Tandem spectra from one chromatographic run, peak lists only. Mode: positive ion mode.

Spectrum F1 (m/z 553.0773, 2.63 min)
326.0557 , 100
229.0481 , 37
360.0241 , 36
263.0168 , 20
327.0585 , 17
200.0467 , 13
228.0284 , 6
86.0558 , 6
155.0454 , 6
230.0502 , 5
325.0354 , 4
141.0358 , 4
183.0280 , 3
125.9958 , 3
98.0138 , 3
195.0227 , 2
171.0710 , 2
201.0492 , 2

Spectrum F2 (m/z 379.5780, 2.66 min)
217.0589 , 100
118.0452 , 94
245.0438 , 78
344.0645 , 77
143.0680 , 75
227.0250 , 58
268.0732 , 54
102.0193 , 54
171.0540 , 52
120.0385 , 40
229.0408 , 37
199.0391 , 29
326.0601 , 25
84.0153 , 24
183.0507 , 18
218.0632 , 16
244.0440 , 14
316.0563 , 14
345.0659 , 14
141.0531 , 13
169.0402 , 13
194.0562 , 11
169.0759 , 11
86.0669 , 10
269.0724 , 8
119.0471 , 7
246.0492 , 7
185.1024 , 6
230.0423 , 6
197.0602 , 6
247.0482 , 6
228.0271 , 6
342.0655 , 5
121.0436 , 5
374.0410 , 5
273.0670 , 5

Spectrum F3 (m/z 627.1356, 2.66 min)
383.0977 , 100
627.1348 , 74
229.0757 , 49
155.0283 , 27
384.1001 , 20
286.0782 , 17
217.0591 , 17
127.0426 , 13
245.0434 , 8
120.0388 , 8
530.1160 , 7
399.0659 , 7
183.0856 , 6
230.0794 , 5
244.0452 , 3
240.0876 , 3
337.1084 , 3
360.0701 , 2
252.0486 , 2
263.0486 , 2
156.0305 , 2
218.0618 , 2

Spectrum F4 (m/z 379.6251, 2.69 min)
86.0773 , 100
227.0522 , 89
217.0849 , 86
245.0755 , 81
344.1064 , 60
120.0538 , 60
143.0868 , 52
84.0254 , 51
118.0596 , 44
116.0446 , 37
199.0618 , 36
171.0734 , 36
169.0968 , 32
110.0464 , 29
183.1105 , 28
244.0691 , 26
102.0282 , 26
326.1029 , 24
229.1065 , 18
268.1119 , 18
174.0897 , 18
146.0298 , 17
155.0462 , 16
169.0567 , 16
193.0612 , 15
229.0904 , 14
98.0367 , 13
229.0671 , 13
141.0701 , 12
247.0723 , 12
313.1237 , 12
102.0445 , 12
126.0293 , 11
218.0903 , 11
260.1442 , 11
273.0994 , 11

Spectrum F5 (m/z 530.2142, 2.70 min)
229.1185 , 100
127.0659 , 30
155.0571 , 28
530.2131 , 13
302.1026 , 13
230.1215 , 11
120.0616 , 8
376.1643 , 6
215.1063 , 5
274.1111 , 5
284.0944 , 3
399.1408 , 3
86.0821 , 3
245.0921 , 3
183.1204 , 2

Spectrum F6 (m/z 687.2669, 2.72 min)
229.1328 , 100
440.2079 , 29
217.0614 , 23
685.3054 , 18
212.0822 , 14
120.0689 , 13
288.0912 , 13
230.1357 , 13
167.0648 , 12
189.0687 , 10
218.0695 , 9
684.3062 , 9
207.0934 , 8
331.1440 , 8
441.2121 , 8
534.1685 , 8
309.1144 , 8
185.0740 , 7
157.0816 , 7
535.2111 , 6
86.0881 , 6
171.0594 , 6
535.7122 , 5
343.1646 , 5
647.2421 , 5
183.1312 , 4
184.0915 , 4
314.1158 , 4
516.1625 , 4
239.1175 , 4
235.0851 , 4
619.2152 , 4
195.0575 , 3
601.2036 , 3
129.0519 , 3
230.0903 , 3

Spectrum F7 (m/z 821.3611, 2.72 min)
215.1183 , 100
550.2333 , 93
607.2495 , 89
169.1173 , 82
385.2083 , 58
437.1618 , 46
272.1339 , 40
338.1029 , 40
581.3102 , 36
821.3637 , 28
551.2381 , 23
608.2523 , 21
409.1675 , 18
155.0655 , 15
386.2116 , 13
197.1099 , 13
127.0742 , 11
438.1651 , 11
582.3116 , 10
522.2410 , 10
216.1210 , 9
170.1195 , 9
339.1046 , 8
241.0579 , 8
255.0722 , 8
213.0661 , 7
367.1991 , 7
86.0884 , 7
273.1370 , 6
310.1810 , 6
229.1308 , 5
410.1732 , 5
818.3619 , 5
609.2564 , 4
292.1014 , 4
227.0811 , 4

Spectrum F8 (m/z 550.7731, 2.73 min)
230.1057 , 100
136.0709 , 38
217.1254 , 24
326.1957 , 21
155.0758 , 20
337.2113 , 18
183.1414 , 16
245.1185 , 16
116.0660 , 15
120.0763 , 15
235.1354 , 15
213.0792 , 12
86.0930 , 11
365.2028 , 11
231.1088 , 11
229.1474 , 11
316.1391 , 10
171.1429 , 9
263.1283 , 9
227.0926 , 8
211.1366 , 8
292.1579 , 6
342.1696 , 6
133.0553 , 5
199.1349 , 5
252.1264 , 5
199.0999 , 5
137.0734 , 4
126.0499 , 4
127.0802 , 4
195.1048 , 4
240.1629 , 4
360.1791 , 4
324.2112 , 3
399.1912 , 3
200.1356 , 3

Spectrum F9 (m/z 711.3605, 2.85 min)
428.2147 , 100
86.0964 , 58
229.1547 , 43
331.1589 , 41
278.1478 , 37
181.0969 , 35
120.0796 , 31
323.1678 , 31
226.1163 , 30
195.1112 , 27
216.0984 , 24
296.1598 , 23
244.1293 , 23
698.3813 , 22
395.2303 , 22
212.1458 , 22
183.1500 , 20
268.1642 , 20
215.1431 , 20
429.2190 , 18
279.1409 , 17
230.1147 , 17
599.3172 , 17
217.0817 , 17
166.0613 , 16
199.1083 , 16
213.1298 , 15
314.1379 , 15
526.2676 , 14
298.1740 , 14
171.1128 , 13
673.3389 , 12
617.3287 , 12
209.0935 , 12
280.1651 , 12
295.1761 , 11

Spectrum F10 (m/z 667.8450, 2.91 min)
341.1803 , 100
229.1559 , 63
244.1268 , 59
326.2062 , 35
86.0967 , 30
342.1848 , 24
245.1290 , 20
395.2301 , 19
296.1578 , 18
197.1281 , 18
147.0768 , 18
278.1505 , 15
183.1113 , 14
181.0964 , 14
215.1415 , 13
199.1063 , 12
391.2321 , 12
213.0841 , 11
440.2520 , 11
488.2443 , 11
665.3022 , 11
169.1335 , 11
367.2333 , 10
212.1040 , 10
195.1134 , 10
639.3580 , 10
183.1461 , 9
344.1868 , 9
343.1846 , 8
617.3307 , 8
120.0795 , 8
439.2986 , 8
201.1215 , 8
281.1186 , 8
383.2262 , 8
419.2272 , 8

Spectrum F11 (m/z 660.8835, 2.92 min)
245.1136 , 100
344.1815 , 71
217.1329 , 38
86.0960 , 30
227.1018 , 28
197.1298 , 26
229.1540 , 23
101.0739 , 18
120.0821 , 18
296.1927 , 17
583.3136 , 16
263.1350 , 15
199.1073 , 14
181.1002 , 14
183.1472 , 13
230.1147 , 13
489.2380 , 13
169.1289 , 12
98.0590 , 11
221.1287 , 11
456.2697 , 11
215.1387 , 10
584.3275 , 10
195.1069 , 10
326.2078 , 10
84.0421 , 10
229.1158 , 9
316.1844 , 9
425.1947 , 9
211.1441 , 9
235.1275 , 9
427.2706 , 9
183.1107 , 9
426.2768 , 8
440.2485 , 8
395.2672 , 8

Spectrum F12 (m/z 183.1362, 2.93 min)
183.1359 , 100
156.1339 , 13
159.9717 , 9
113.9619 , 4
156.1609 , 4
172.0623 , 4
100.1111 , 4
131.9774 , 4
159.9380 , 3
125.9391 , 3
90.9492 , 3
99.0543 , 2

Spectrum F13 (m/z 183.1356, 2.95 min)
183.1342 , 100
156.1380 , 34
141.9571 , 17
159.9654 , 12
85.0622 , 12
113.9296 , 11
113.9580 , 10
153.1411 , 10
111.0438 , 9
100.0750 , 8
158.9620 , 8
143.9968 , 7
107.9489 , 7
119.0505 , 7
137.0835 , 7
136.0759 , 6
165.0822 , 6
129.0845 , 6
157.1425 , 5
167.0407 , 5

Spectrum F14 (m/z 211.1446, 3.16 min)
211.1463 , 100
86.0961 , 19
154.0743 , 8
155.1606 , 6
114.0908 , 4
185.1707 , 4
138.1301 , 3
187.0532 , 3
127.0843 , 3
125.9807 , 3
183.1418 , 2
131.9293 , 2
74.9305 , 2

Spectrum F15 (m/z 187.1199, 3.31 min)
187.1232 , 100
161.0747 , 71
146.0645 , 35
167.1224 , 35
105.0164 , 33
79.0178 , 32
165.1420 , 32
143.0612 , 29
119.9377 , 28
111.0862 , 27
116.0602 , 27
144.0825 , 27
150.9548 , 24
153.0322 , 24
154.0186 , 23
154.0786 , 22

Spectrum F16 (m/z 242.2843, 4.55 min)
242.2861 , 100
85.1007 , 16
230.0187 , 7
227.0703 , 6
184.0018 , 5
154.0781 , 4
105.0715 , 4
137.1315 , 4
133.0141 , 2

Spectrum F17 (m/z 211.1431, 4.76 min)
211.1414 , 100
183.1466 , 16
98.0594 , 9
86.0985 , 8
114.0850 , 5
148.0756 , 5
180.8857 , 5
174.9149 , 4
125.9915 , 4
162.0910 , 4
112.0278 , 3
156.9790 , 3
160.9835 , 2

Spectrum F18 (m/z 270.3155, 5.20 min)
270.3172 , 100
169.0438 , 10
189.9666 , 9
99.1169 , 9
127.0064 , 8
140.9858 , 8
259.0858 , 8
237.8484 , 7
209.0225 , 7
85.1013 , 6
224.1700 , 5
206.9233 , 5

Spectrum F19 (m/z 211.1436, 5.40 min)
211.1454 , 100
86.0970 , 19
138.1293 , 12
87.0992 , 11
114.0889 , 11
183.1521 , 10
128.0737 , 9
156.1618 , 9
148.9385 , 8
152.9446 , 6
100.9682 , 6
188.9815 , 6
110.0666 , 5
137.1087 , 5
150.9134 , 4
166.1410 , 4
154.0710 , 4
155.0666 , 3

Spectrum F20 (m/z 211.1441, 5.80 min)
211.1456 , 100
86.0965 , 20
98.0540 , 9
183.1458 , 8
164.0429 , 8
194.9160 , 8
100.0757 , 7
136.0690 , 6
138.1259 , 5
165.1610 , 5
168.1353 , 4
192.0649 , 4

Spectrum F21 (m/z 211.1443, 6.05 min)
211.1460 , 100
183.1465 , 14
98.0583 , 11
198.9690 , 7
86.0932 , 7
154.0464 , 6
138.1260 , 6
114.0974 , 5
97.0976 , 5
149.9383 , 5
154.0744 , 5
169.1241 , 4
133.0650 , 3
83.0847 , 3

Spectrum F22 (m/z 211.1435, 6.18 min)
211.1458 , 100
138.1171 , 13
86.0921 , 12
155.1797 , 12
97.0495 , 10
83.0864 , 9
114.0910 , 9
100.9460 , 8
194.1169 , 8
183.1527 , 8
147.9777 , 7
154.0727 , 7
98.0536 , 6
155.0710 , 6
183.1343 , 5
125.0663 , 5

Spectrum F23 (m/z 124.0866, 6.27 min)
124.0877 , 100
112.9490 , 5

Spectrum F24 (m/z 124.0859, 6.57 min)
124.0852 , 100
122.0968 , 4

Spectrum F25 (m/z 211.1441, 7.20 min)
211.1454 , 100
86.0817 , 19
114.0975 , 9
87.1010 , 8
137.9272 , 8
111.0779 , 7
172.9193 , 7
165.0952 , 6
123.0814 , 6
154.0728 , 5

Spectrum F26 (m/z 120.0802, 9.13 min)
120.0824 , 100
105.0706 , 16
114.9941 , 11
78.9302 , 6

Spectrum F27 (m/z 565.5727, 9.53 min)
282.2831 , 100
310.3135 , 97
565.5722 , 81
327.3395 , 72
299.3103 , 55
309.3297 , 33
311.3185 , 26
281.3000 , 25
300.3113 , 16
283.2850 , 13
328.3413 , 12
283.3150 , 4
329.3443 , 2

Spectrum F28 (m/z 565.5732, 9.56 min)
282.2824 , 100
310.3144 , 87
565.5720 , 74
299.3086 , 57
327.3405 , 51
309.3294 , 31
281.2991 , 22
283.2868 , 20
311.3163 , 19
300.3125 , 11
328.3452 , 8
284.2879 , 5
547.5594 , 3
312.3204 , 2

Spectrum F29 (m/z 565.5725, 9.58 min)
310.3134 , 100
282.2825 , 86
565.5740 , 83
299.3088 , 56
327.3405 , 54
281.2985 , 33
309.3292 , 33
283.2849 , 20
311.3171 , 18
328.3455 , 12
300.3126 , 11
547.5654 , 4

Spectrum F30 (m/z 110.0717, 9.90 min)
110.0730 , 100
88.0063 , 29
97.0097 , 17
93.0036 , 7

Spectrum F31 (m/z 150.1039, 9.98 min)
150.1037 , 100
134.0685 , 16
137.1029 , 16
93.0447 , 12
115.0504 , 10
116.9728 , 10
109.0781 , 10
133.0794 , 9
92.0434 , 8
111.0936 , 5
135.1004 , 4

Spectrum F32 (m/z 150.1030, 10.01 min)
150.1041 , 100
133.0789 , 22
109.0782 , 13
111.0696 , 10
134.0787 , 9
123.9666 , 7
134.0597 , 6
94.0620 , 5
137.0941 , 5
110.0836 , 4
122.0675 , 4

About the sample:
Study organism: Homo sapiens
Mass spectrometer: maXis
Setting: aerobic
Medium: tryptic soy broth
Method: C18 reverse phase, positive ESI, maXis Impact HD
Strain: Streptococcus sobrinus W1703
Material: culture supernatant
Extract: SPE, 100% methanol elution
Dataset: HMP cultures full set
